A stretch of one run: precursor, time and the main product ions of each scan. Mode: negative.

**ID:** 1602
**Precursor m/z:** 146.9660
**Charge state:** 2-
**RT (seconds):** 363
mz | Intensity
----- | -----
61.988 | 999
146.966 | 14

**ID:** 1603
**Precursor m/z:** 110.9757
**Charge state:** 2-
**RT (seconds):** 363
mz | Intensity
----- | -----
79.957 | 85
80.965 | 19
93.630 | 5
95.934 | 5
95.952 | 29
110.976 | 999

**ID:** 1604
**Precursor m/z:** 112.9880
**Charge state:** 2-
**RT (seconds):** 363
mz | Intensity
----- | -----
50.589 | 52
53.224 | 61
57.676 | 69
60.080 | 53
62.083 | 55
66.207 | 54
66.599 | 50
67.606 | 52
68.995 | 999
70.985 | 58
78.664 | 56
82.543 | 65
84.993 | 109
112.988 | 608
120.171 | 69
128.457 | 62

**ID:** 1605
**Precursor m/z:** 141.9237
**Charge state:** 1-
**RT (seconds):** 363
mz | Intensity
----- | -----
67.925 | 27
99.926 | 999
109.934 | 836
141.924 | 341

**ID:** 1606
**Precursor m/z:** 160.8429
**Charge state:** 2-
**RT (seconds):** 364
mz | Intensity
----- | -----
50.278 | 35
50.854 | 35
51.918 | 34
52.621 | 32
52.699 | 35
56.747 | 35
66.059 | 30
67.276 | 29
69.640 | 33
70.617 | 35
78.919 | 733
80.917 | 999
84.191 | 34
117.300 | 38
123.654 | 45
123.902 | 178
125.900 | 278
127.405 | 36
140.555 | 38
147.102 | 49
160.843 | 316
174.588 | 42

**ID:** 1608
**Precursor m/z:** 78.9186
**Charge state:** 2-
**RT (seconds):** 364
mz | Intensity
----- | -----
78.919 | 999

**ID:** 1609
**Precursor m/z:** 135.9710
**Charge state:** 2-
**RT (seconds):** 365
mz | Intensity
----- | -----
80.965 | 59
105.961 | 22
109.942 | 52
135.971 | 999

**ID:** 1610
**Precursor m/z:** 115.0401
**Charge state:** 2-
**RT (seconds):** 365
mz | Intensity
----- | -----
71.013 | 54
71.050 | 999
97.030 | 133
97.931 | 64
115.040 | 684

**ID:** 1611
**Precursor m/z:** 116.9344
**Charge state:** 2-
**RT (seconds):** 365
mz | Intensity
----- | -----
73.029 | 25
99.926 | 473
116.934 | 999

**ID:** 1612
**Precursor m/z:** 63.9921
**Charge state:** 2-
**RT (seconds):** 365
mz | Intensity
----- | -----
63.962 | 7
63.992 | 999

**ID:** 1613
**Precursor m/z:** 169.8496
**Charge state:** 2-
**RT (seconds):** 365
mz | Intensity
----- | -----
53.240 | 8
56.739 | 7
59.457 | 7
64.256 | 8
64.511 | 7
66.046 | 7
78.838 | 9
78.919 | 37
80.917 | 156
91.632 | 11
94.993 | 11
115.874 | 9
117.761 | 9
133.266 | 13
134.865 | 14
147.621 | 8
150.022 | 9
150.317 | 9
154.915 | 8
158.395 | 9
169.850 | 999
181.536 | 8

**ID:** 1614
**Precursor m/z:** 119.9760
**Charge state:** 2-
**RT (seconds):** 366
mz | Intensity
----- | -----
51.828 | 13
54.572 | 15
61.269 | 14
61.988 | 350
63.543 | 18
72.560 | 16
78.416 | 16
79.957 | 602
80.981 | 14
119.976 | 999
124.512 | 16
127.113 | 16

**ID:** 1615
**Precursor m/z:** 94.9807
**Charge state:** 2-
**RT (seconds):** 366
mz | Intensity
----- | -----
58.515 | 8
60.179 | 9
68.894 | 9
74.864 | 10
79.957 | 320
91.430 | 10
91.634 | 18
94.981 | 999

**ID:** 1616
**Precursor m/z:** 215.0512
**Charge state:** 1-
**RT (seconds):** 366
mz | Intensity
----- | -----
54.757 | 14
57.219 | 13
62.342 | 15
75.508 | 17
76.400 | 15
77.591 | 17
77.927 | 16
83.256 | 15
89.226 | 16
90.621 | 21
97.242 | 16
99.313 | 15
111.424 | 16
191.575 | 19
215.052 | 999

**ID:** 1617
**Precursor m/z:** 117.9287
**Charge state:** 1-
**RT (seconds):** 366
mz | Intensity
----- | -----
66.612 | 10
71.122 | 10
74.132 | 11
80.543 | 10
94.578 | 13
100.926 | 103
117.929 | 999

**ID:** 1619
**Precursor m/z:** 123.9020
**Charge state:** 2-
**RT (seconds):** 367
mz | Intensity
----- | -----
72.527 | 6
78.021 | 5
79.957 | 65
80.956 | 28
91.546 | 6
91.899 | 5
94.981 | 27
95.980 | 24
95.984 | 32
123.902 | 999
141.415 | 7

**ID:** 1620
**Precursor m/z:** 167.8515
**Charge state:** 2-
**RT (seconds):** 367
mz | Intensity
----- | -----
54.998 | 16
55.508 | 18
56.605 | 15
61.293 | 17
64.257 | 17
64.533 | 15
65.032 | 16
68.773 | 21
71.661 | 16
78.919 | 161
91.683 | 19
92.780 | 18
99.206 | 17
115.718 | 18
116.375 | 17
132.868 | 46
139.539 | 19
167.852 | 999

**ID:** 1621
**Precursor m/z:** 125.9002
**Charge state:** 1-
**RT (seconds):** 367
mz | Intensity
----- | -----
65.935 | 8
125.900 | 999

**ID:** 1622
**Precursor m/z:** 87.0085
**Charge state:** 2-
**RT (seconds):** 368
mz | Intensity
----- | -----
50.085 | 334
57.149 | 417
58.937 | 478
59.269 | 398
59.448 | 469
61.215 | 445
74.192 | 482
78.604 | 499
79.951 | 437
82.389 | 443
87.008 | 999
89.728 | 448
97.199 | 463
100.535 | 501

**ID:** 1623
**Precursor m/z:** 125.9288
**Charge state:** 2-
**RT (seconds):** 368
mz | Intensity
----- | -----
53.493 | 15
60.306 | 20
62.790 | 16
79.389 | 15
82.725 | 16
90.815 | 18
91.581 | 21
92.726 | 16
105.740 | 18
106.543 | 18
112.201 | 16
113.456 | 17
121.170 | 16
125.929 | 999
131.488 | 17
136.402 | 18
139.328 | 17
144.494 | 17

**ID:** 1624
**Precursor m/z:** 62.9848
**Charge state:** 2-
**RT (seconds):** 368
mz | Intensity
----- | -----
62.985 | 999
62.992 | 347

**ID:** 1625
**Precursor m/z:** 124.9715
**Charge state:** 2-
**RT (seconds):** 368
mz | Intensity
----- | -----
54.994 | 23
64.455 | 28
71.049 | 25
78.002 | 27
81.953 | 508
91.634 | 28
94.352 | 24
96.977 | 471
96.993 | 248
98.340 | 26
99.512 | 28
102.056 | 27
107.615 | 23
124.972 | 999
134.620 | 25
134.627 | 32
138.163 | 29

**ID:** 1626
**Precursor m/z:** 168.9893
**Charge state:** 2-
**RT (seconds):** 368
mz | Intensity
----- | -----
53.321 | 52
72.899 | 55
76.158 | 56
77.029 | 52
91.904 | 59
92.871 | 55
97.066 | 57
104.750 | 71
107.624 | 60
126.342 | 68
136.864 | 58
159.304 | 62
159.546 | 71
164.307 | 88
168.989 | 999
179.783 | 74

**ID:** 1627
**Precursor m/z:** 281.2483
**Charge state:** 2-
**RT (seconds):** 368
mz | Intensity
----- | -----
52.990 | 23
53.594 | 24
54.746 | 22
54.936 | 19
55.485 | 21
58.913 | 24
60.478 | 22
71.920 | 23
73.126 | 25
91.633 | 26
101.015 | 27
101.668 | 25
109.839 | 27
121.947 | 26
134.258 | 29
161.619 | 29
210.988 | 26
212.086 | 25
239.526 | 26
257.316 | 28
263.867 | 31
265.013 | 26
265.309 | 32
272.197 | 29
281.249 | 999

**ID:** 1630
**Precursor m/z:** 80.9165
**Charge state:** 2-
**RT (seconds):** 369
mz | Intensity
----- | -----
80.917 | 999

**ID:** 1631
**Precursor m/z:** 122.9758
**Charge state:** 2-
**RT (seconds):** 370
mz | Intensity
----- | -----
59.013 | 11
64.970 | 24
79.957 | 564
94.981 | 485
122.976 | 999

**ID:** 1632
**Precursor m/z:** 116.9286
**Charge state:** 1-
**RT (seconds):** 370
mz | Intensity
----- | -----
73.029 | 8
99.926 | 102
116.929 | 999

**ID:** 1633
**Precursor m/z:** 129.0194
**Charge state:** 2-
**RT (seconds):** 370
mz | Intensity
----- | -----
85.029 | 999
129.019 | 106

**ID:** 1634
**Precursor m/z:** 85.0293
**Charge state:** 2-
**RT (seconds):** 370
mz | Intensity
----- | -----
51.477 | 16
64.005 | 19
68.418 | 22
70.696 | 18
71.930 | 24
73.178 | 20
75.646 | 19
81.086 | 23
83.308 | 20
85.029 | 999
99.254 | 22

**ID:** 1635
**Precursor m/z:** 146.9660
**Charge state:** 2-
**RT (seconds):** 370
mz | Intensity
----- | -----
61.988 | 999
146.966 | 35

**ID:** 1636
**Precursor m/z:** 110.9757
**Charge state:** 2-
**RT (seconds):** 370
mz | Intensity
----- | -----
79.957 | 95
80.965 | 9
88.422 | 5
95.934 | 23
95.952 | 18
106.890 | 5
110.976 | 999

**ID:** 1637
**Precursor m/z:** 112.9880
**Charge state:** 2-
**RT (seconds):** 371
mz | Intensity
----- | -----
54.590 | 50
58.748 | 46
68.995 | 999
80.951 | 68
82.371 | 62
84.993 | 145
91.632 | 81
95.952 | 152
96.978 | 56
106.143 | 68
106.944 | 56
112.988 | 424
121.303 | 63
122.237 | 61

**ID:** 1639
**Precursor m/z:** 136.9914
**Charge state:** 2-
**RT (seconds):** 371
mz | Intensity
----- | -----
51.505 | 23
53.855 | 21
64.970 | 48
69.178 | 24
73.029 | 42
73.348 | 26
74.887 | 22
74.984 | 25
74.988 | 23
79.957 | 323
93.035 | 293
95.309 | 27
121.105 | 24
136.992 | 999
138.712 | 29
141.122 | 31
158.707 | 28

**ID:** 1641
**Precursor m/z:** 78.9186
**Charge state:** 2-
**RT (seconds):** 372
mz | Intensity
----- | -----
78.919 | 999

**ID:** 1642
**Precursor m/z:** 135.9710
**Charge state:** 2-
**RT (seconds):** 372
mz | Intensity
----- | -----
79.957 | 7
80.965 | 98
105.961 | 24
109.942 | 76
135.971 | 999

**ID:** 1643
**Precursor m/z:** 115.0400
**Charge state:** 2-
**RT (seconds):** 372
mz | Intensity
----- | -----
71.013 | 72
71.050 | 999
97.029 | 131
97.931 | 37
115.040 | 575

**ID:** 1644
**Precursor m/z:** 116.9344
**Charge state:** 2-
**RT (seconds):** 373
mz | Intensity
----- | -----
73.029 | 41
99.926 | 578
116.934 | 999

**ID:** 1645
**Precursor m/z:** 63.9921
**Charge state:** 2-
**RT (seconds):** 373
mz | Intensity
----- | -----
63.962 | 9
63.992 | 999

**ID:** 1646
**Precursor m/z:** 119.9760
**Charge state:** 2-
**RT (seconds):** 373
mz | Intensity
----- | -----
50.667 | 12
53.320 | 10
57.159 | 10
61.988 | 292
62.266 | 10
63.303 | 10
66.792 | 12
66.808 | 10
69.363 | 13
70.649 | 11
79.957 | 482
82.164 | 11
82.374 | 10
91.633 | 13
105.170 | 12
119.976 | 999
130.540 | 12

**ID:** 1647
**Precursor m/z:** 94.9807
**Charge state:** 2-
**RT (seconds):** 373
mz | Intensity
----- | -----
50.663 | 7
51.666 | 6
56.861 | 6
70.842 | 7
76.970 | 12
79.957 | 281
83.290 | 7
88.285 | 7
91.633 | 10
94.981 | 999
101.616 | 8
107.232 | 9
108.480 | 8
108.956 | 6
109.042 | 7

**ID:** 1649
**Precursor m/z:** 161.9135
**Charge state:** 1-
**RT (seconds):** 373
mz | Intensity
----- | -----
56.052 | 20
70.878 | 19
115.921 | 999
144.145 | 25
161.914 | 275

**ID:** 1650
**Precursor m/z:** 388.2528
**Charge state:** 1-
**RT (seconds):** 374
mz | Intensity
----- | -----
77.009 | 19
79.957 | 23
125.834 | 21
144.811 | 18
245.941 | 21
299.230 | 23
388.253 | 999

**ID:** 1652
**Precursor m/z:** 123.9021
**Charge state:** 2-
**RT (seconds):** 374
mz | Intensity
----- | -----
79.957 | 68
80.956 | 8
94.981 | 32
95.980 | 20
95.984 | 22
104.184 | 6
123.902 | 999

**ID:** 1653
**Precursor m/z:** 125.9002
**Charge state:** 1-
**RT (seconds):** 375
mz | Intensity
----- | -----
52.938 | 8
54.051 | 6
74.913 | 7
125.900 | 999

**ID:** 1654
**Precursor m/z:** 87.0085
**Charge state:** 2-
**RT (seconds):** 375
mz | Intensity
----- | -----
50.716 | 157
50.880 | 157
51.346 | 133
51.612 | 137
58.082 | 175
66.795 | 159
87.009 | 999
91.633 | 192

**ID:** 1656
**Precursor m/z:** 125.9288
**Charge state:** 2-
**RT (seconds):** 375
mz | Intensity
----- | -----
59.947 | 15
65.628 | 16
71.376 | 17
72.543 | 18
76.603 | 17
80.126 | 17
95.724 | 17
96.911 | 16
114.226 | 20
125.929 | 999
133.134 | 18
139.520 | 17

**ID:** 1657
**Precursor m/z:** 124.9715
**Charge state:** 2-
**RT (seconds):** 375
mz | Intensity
----- | -----
52.171 | 17
52.309 | 18
56.236 | 19
59.153 | 16
61.988 | 22
66.966 | 25
71.288 | 19
73.028 | 21
74.209 | 18
74.460 | 19
81.953 | 419
81.961 | 81
85.157 | 20
91.632 | 28
91.634 | 34
93.551 | 21
96.977 | 501
96.993 | 302
99.376 | 19
105.733 | 20
116.744 | 22
124.972 | 999
132.453 | 30

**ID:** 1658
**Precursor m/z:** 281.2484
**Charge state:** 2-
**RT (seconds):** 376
mz | Intensity
----- | -----
50.173 | 16
60.508 | 15
62.621 | 14
67.359 | 16
72.252 | 15
73.517 | 14
87.653 | 17
91.633 | 20
101.745 | 15
145.437 | 17
249.716 | 18
281.249 | 999
285.432 | 17

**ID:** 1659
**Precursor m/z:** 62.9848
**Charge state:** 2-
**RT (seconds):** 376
mz | Intensity
----- | -----
62.985 | 999
62.992 | 339

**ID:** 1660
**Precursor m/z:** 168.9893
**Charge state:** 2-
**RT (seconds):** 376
mz | Intensity
----- | -----
51.532 | 55
60.121 | 55
60.414 | 46
62.501 | 50
62.937 | 50
69.816 | 56
82.270 | 52
94.845 | 59
121.840 | 56
134.865 | 113
153.003 | 62
163.368 | 69
163.924 | 59
168.990 | 999
184.283 | 64

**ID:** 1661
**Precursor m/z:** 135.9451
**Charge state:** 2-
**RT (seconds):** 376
mz | Intensity
----- | -----
79.957 | 57
80.965 | 626
105.961 | 245
109.942 | 766
135.945 | 999

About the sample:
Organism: Mus musculus
Acquired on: Thermo Exactive Plus Orbitrap
Time: 9 h
Method: HILIC, negative mode
Treatment: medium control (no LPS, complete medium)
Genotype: wild type
Material: bone marrow-derived macrophages
Sample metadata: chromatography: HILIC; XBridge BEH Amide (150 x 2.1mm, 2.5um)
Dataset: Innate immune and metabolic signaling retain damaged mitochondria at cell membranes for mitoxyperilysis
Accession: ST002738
